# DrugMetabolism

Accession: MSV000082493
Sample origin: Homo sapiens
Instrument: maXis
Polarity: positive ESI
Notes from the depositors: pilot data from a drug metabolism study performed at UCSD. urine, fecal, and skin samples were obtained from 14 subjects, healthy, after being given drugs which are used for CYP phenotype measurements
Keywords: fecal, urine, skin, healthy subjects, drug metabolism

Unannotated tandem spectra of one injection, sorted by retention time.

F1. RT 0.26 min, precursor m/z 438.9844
| Mass | Relative intensity |
| ---: | ---: |
| 80.9471 | 11 |
| 96.9232 | 6 |
| 140.9028 | 15 |
| 198.8623 | 11 |
| 199.9931 | 7 |
| 203.0601 | 6 |
| 256.8214 | 8 |
| 258.8166 | 6 |
| 261.0121 | 6 |
| 381.0259 | 21 |
| 399.0139 | 7 |
| 403.0102 | 100 |
| 404.0082 | 7 |
| 421.0185 | 8 |

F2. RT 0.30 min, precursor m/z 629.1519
| Mass | Relative intensity |
| ---: | ---: |
| 204.0249 | 4 |
| 315.0809 | 14 |
| 337.0616 | 100 |
| 338.0657 | 12 |
| 629.1513 | 5 |

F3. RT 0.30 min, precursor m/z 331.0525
| Mass | Relative intensity |
| ---: | ---: |
| 114.0959 | 3 |
| 157.0558 | 2 |
| 162.0537 | 2 |
| 177.0315 | 2 |
| 181.0635 | 4 |
| 207.0429 | 5 |
| 225.0539 | 2 |
| 243.0648 | 3 |
| 261.0800 | 3 |
| 269.0463 | 4 |
| 270.0517 | 2 |
| 287.0564 | 15 |
| 305.0679 | 13 |
| 331.0545 | 100 |

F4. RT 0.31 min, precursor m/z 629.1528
| Mass | Relative intensity |
| ---: | ---: |
| 315.0815 | 13 |
| 337.0627 | 100 |
| 338.0653 | 12 |
| 629.1551 | 7 |

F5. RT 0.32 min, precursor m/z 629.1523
| Mass | Relative intensity |
| ---: | ---: |
| 315.0811 | 11 |
| 337.0623 | 100 |
| 338.0660 | 13 |
| 629.1537 | 9 |

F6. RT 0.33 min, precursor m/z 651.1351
| Mass | Relative intensity |
| ---: | ---: |
| 315.0815 | 100 |
| 316.0860 | 11 |
| 359.0439 | 42 |
| 651.1355 | 28 |

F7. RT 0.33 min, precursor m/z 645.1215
| Mass | Relative intensity |
| ---: | ---: |
| 353.0348 | 100 |
| 354.0350 | 17 |
| 355.0363 | 10 |
| 371.0426 | 9 |
| 645.1152 | 24 |

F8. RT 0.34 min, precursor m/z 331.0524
| Mass | Relative intensity |
| ---: | ---: |
| 92.0973 | 3 |
| 141.0344 | 4 |
| 153.9632 | 7 |
| 183.0441 | 5 |
| 207.0482 | 4 |
| 225.0578 | 13 |
| 243.0686 | 10 |
| 259.0061 | 3 |
| 261.0723 | 5 |
| 269.0418 | 7 |
| 287.0587 | 12 |
| 305.0640 | 14 |
| 328.0824 | 3 |
| 331.0543 | 100 |

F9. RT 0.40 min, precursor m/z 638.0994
| Mass | Relative intensity |
| ---: | ---: |
| 160.0630 | 35 |
| 247.0950 | 5 |
| 259.1354 | 7 |
| 276.1490 | 7 |
| 285.0194 | 7 |
| 293.0972 | 100 |
| 294.0990 | 14 |
| 295.0990 | 10 |
| 315.0832 | 16 |
| 347.0190 | 17 |
| 405.0396 | 6 |
| 500.0499 | 8 |
| 540.3781 | 7 |
| 636.1722 | 11 |

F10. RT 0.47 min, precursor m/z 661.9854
| Mass | Relative intensity |
| ---: | ---: |
| 185.0395 | 12 |
| 249.0439 | 8 |
| 289.9370 | 10 |
| 315.0799 | 100 |
| 316.0867 | 10 |
| 337.0578 | 12 |
| 359.0473 | 29 |
| 367.1065 | 11 |
| 375.0024 | 11 |
| 390.9754 | 8 |
| 467.9503 | 8 |
| 528.0743 | 13 |
| 622.0261 | 36 |
| 659.9804 | 22 |

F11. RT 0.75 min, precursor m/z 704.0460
| Mass | Relative intensity |
| ---: | ---: |
| 86.0945 | 6 |
| 135.0068 | 6 |
| 166.0876 | 7 |
| 186.9996 | 9 |
| 315.0756 | 8 |
| 412.9587 | 7 |
| 495.1627 | 6 |
| 526.7920 | 7 |
| 621.9780 | 6 |
| 641.7040 | 6 |
| 644.0151 | 100 |
| 645.0070 | 23 |
| 664.5839 | 6 |
| 685.9665 | 6 |

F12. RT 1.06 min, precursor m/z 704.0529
| Mass | Relative intensity |
| ---: | ---: |
| 341.2522 | 7 |
| 359.0458 | 6 |
| 403.0157 | 5 |
| 424.7821 | 6 |
| 437.9746 | 6 |
| 497.7101 | 5 |
| 540.6369 | 4 |
| 576.8676 | 6 |
| 619.9182 | 5 |
| 643.9202 | 7 |
| 644.0106 | 100 |
| 645.0078 | 29 |

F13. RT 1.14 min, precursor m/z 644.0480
| Mass | Relative intensity |
| ---: | ---: |
| 152.0693 | 63 |
| 175.0371 | 85 |
| 388.9511 | 100 |
| 443.4410 | 51 |
| 462.6897 | 49 |
| 469.8692 | 83 |
| 510.8242 | 51 |
| 566.4468 | 95 |
| 568.9215 | 61 |
| 573.4349 | 51 |
| 590.9622 | 76 |
| 596.9114 | 44 |
| 626.8403 | 44 |
| 641.9907 | 54 |

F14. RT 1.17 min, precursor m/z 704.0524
| Mass | Relative intensity |
| ---: | ---: |
| 148.9561 | 11 |
| 358.9686 | 6 |
| 382.7869 | 11 |
| 500.8488 | 6 |
| 513.7441 | 7 |
| 538.7878 | 5 |
| 603.0103 | 6 |
| 622.0317 | 4 |
| 632.9171 | 5 |
| 644.0139 | 100 |
| 645.0110 | 19 |
| 646.0279 | 6 |
| 689.8586 | 4 |

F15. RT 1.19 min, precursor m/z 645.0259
| Mass | Relative intensity |
| ---: | ---: |
| 350.8940 | 64 |
| 454.8512 | 64 |
| 456.9731 | 78 |
| 460.7688 | 50 |
| 528.8443 | 64 |
| 532.8131 | 50 |
| 549.8948 | 100 |
| 581.0997 | 72 |
| 626.8612 | 61 |
| 639.8191 | 75 |
| 640.2292 | 50 |

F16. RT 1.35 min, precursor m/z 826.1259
| Mass | Relative intensity |
| ---: | ---: |
| 146.0575 | 8 |
| 188.0733 | 18 |
| 205.1002 | 59 |
| 396.9753 | 8 |
| 409.9074 | 8 |
| 478.9960 | 10 |
| 524.1906 | 6 |
| 622.0273 | 100 |
| 623.0295 | 34 |
| 644.0101 | 10 |
| 695.1215 | 9 |
| 705.0283 | 7 |
| 778.0024 | 6 |
| 778.8218 | 6 |

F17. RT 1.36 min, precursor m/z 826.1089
| Mass | Relative intensity |
| ---: | ---: |
| 140.0706 | 7 |
| 188.0704 | 5 |
| 189.0759 | 6 |
| 205.1012 | 14 |
| 206.1015 | 7 |
| 255.8069 | 7 |
| 309.9505 | 6 |
| 489.0826 | 6 |
| 622.0280 | 100 |
| 623.0394 | 16 |
| 624.0248 | 5 |
| 659.4454 | 8 |
| 678.8437 | 5 |
| 683.9348 | 9 |

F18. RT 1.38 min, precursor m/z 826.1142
| Mass | Relative intensity |
| ---: | ---: |
| 188.0684 | 14 |
| 205.0962 | 21 |
| 206.0992 | 7 |
| 247.9335 | 6 |
| 278.0596 | 5 |
| 306.2549 | 8 |
| 440.9641 | 7 |
| 493.1477 | 7 |
| 572.0069 | 8 |
| 576.4751 | 8 |
| 620.8649 | 6 |
| 622.0269 | 100 |
| 623.0368 | 11 |
| 644.0132 | 10 |

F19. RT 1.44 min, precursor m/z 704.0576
| Mass | Relative intensity |
| ---: | ---: |
| 374.9324 | 10 |
| 516.1208 | 6 |
| 534.8905 | 7 |
| 536.9251 | 6 |
| 542.9012 | 5 |
| 600.0960 | 4 |
| 603.0164 | 6 |
| 614.8282 | 6 |
| 643.1749 | 7 |
| 643.9441 | 13 |
| 644.0101 | 100 |
| 646.0043 | 7 |
| 664.7798 | 5 |
| 679.3774 | 5 |

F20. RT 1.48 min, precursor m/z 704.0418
| Mass | Relative intensity |
| ---: | ---: |
| 302.8571 | 8 |
| 435.0361 | 5 |
| 502.8543 | 6 |
| 514.7425 | 6 |
| 559.8800 | 6 |
| 570.8492 | 7 |
| 584.8230 | 5 |
| 642.7748 | 5 |
| 643.8495 | 7 |
| 644.0112 | 100 |
| 645.0222 | 23 |
| 646.0250 | 7 |
| 648.5721 | 5 |
| 674.9822 | 5 |

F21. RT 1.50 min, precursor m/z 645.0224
| Mass | Relative intensity |
| ---: | ---: |
| 474.7237 | 71 |
| 481.9786 | 86 |
| 498.7531 | 75 |
| 581.8807 | 68 |
| 588.8619 | 61 |
| 599.0992 | 100 |
| 602.8495 | 79 |
| 625.8315 | 93 |

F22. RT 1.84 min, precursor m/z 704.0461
| Mass | Relative intensity |
| ---: | ---: |
| 427.7479 | 7 |
| 431.8093 | 8 |
| 440.7864 | 6 |
| 541.9219 | 7 |
| 545.7562 | 6 |
| 564.8702 | 8 |
| 570.9041 | 9 |
| 585.7698 | 7 |
| 602.0372 | 10 |
| 623.0172 | 6 |
| 643.9593 | 11 |
| 644.0119 | 100 |
| 644.5627 | 9 |
| 645.0168 | 44 |

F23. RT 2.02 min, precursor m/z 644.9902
| Mass | Relative intensity |
| ---: | ---: |
| 224.0340 | 33 |
| 279.0147 | 26 |
| 280.8990 | 46 |
| 329.1551 | 43 |
| 390.9662 | 37 |
| 393.9706 | 38 |
| 415.8757 | 100 |
| 430.9366 | 29 |
| 491.9547 | 29 |
| 503.8619 | 39 |
| 582.0153 | 25 |
| 585.7847 | 37 |
| 623.0163 | 33 |
| 642.9448 | 26 |

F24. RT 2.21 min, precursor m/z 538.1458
| Mass | Relative intensity |
| ---: | ---: |
| 150.0848 | 6 |
| 151.0976 | 16 |
| 166.0687 | 10 |
| 168.1055 | 22 |
| 198.0608 | 100 |
| 199.0592 | 7 |
| 211.1306 | 8 |
| 266.8876 | 6 |
| 324.8213 | 11 |
| 377.9866 | 6 |
| 457.0545 | 8 |
| 472.8999 | 7 |
| 538.1497 | 16 |

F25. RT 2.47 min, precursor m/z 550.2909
| Mass | Relative intensity |
| ---: | ---: |
| 83.0223 | 6 |
| 110.0723 | 13 |
| 170.0567 | 6 |
| 175.1192 | 7 |
| 232.9880 | 7 |
| 296.1490 | 20 |
| 297.1521 | 7 |
| 324.1466 | 18 |
| 357.1345 | 9 |
| 388.9691 | 6 |
| 431.9728 | 6 |
| 451.0238 | 7 |
| 482.2582 | 9 |
| 550.2956 | 100 |

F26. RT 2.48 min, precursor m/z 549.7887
| Mass | Relative intensity |
| ---: | ---: |
| 110.0726 | 41 |
| 125.0691 | 8 |
| 154.9458 | 11 |
| 159.0918 | 11 |
| 281.1387 | 13 |
| 286.1357 | 8 |
| 288.1094 | 8 |
| 296.1537 | 18 |
| 324.1435 | 14 |
| 369.1087 | 8 |
| 378.2207 | 12 |
| 439.0750 | 12 |
| 507.1958 | 9 |
| 549.7878 | 100 |

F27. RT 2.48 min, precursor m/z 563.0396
| Mass | Relative intensity |
| ---: | ---: |
| 232.9992 | 18 |
| 293.0108 | 100 |
| 294.0176 | 22 |
| 295.0056 | 14 |
| 295.0302 | 10 |
| 308.9821 | 7 |
| 314.9976 | 10 |
| 317.9990 | 10 |
| 345.1991 | 8 |
| 396.0141 | 7 |
| 428.7611 | 9 |
| 465.4999 | 7 |
| 517.2590 | 7 |
| 549.9658 | 9 |

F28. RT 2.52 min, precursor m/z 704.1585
| Mass | Relative intensity |
| ---: | ---: |
| 83.0219 | 6 |
| 84.0810 | 7 |
| 144.0635 | 11 |
| 173.1324 | 6 |
| 274.0885 | 16 |
| 275.1049 | 8 |
| 452.8593 | 6 |
| 548.7382 | 6 |
| 580.8505 | 6 |
| 617.8641 | 6 |
| 644.0159 | 100 |
| 645.0065 | 19 |
| 658.2244 | 6 |
| 658.2480 | 7 |

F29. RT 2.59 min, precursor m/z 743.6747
| Mass | Relative intensity |
| ---: | ---: |
| 169.0616 | 20 |
| 463.2035 | 13 |
| 499.8087 | 14 |
| 536.1082 | 13 |
| 566.2244 | 14 |
| 578.2722 | 15 |
| 644.0107 | 24 |
| 654.6478 | 12 |
| 680.3544 | 32 |
| 681.3590 | 14 |
| 737.6517 | 26 |
| 738.3264 | 13 |
| 738.9839 | 16 |
| 743.6702 | 100 |

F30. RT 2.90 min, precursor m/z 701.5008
| Mass | Relative intensity |
| ---: | ---: |
| 229.1240 | 4 |
| 333.9497 | 6 |
| 416.9331 | 4 |
| 439.9777 | 5 |
| 446.7928 | 5 |
| 479.0497 | 5 |
| 482.8025 | 6 |
| 499.0788 | 4 |
| 600.6872 | 5 |
| 621.6811 | 5 |
| 644.0090 | 100 |
| 645.0266 | 13 |
| 646.0311 | 8 |
| 701.4915 | 34 |
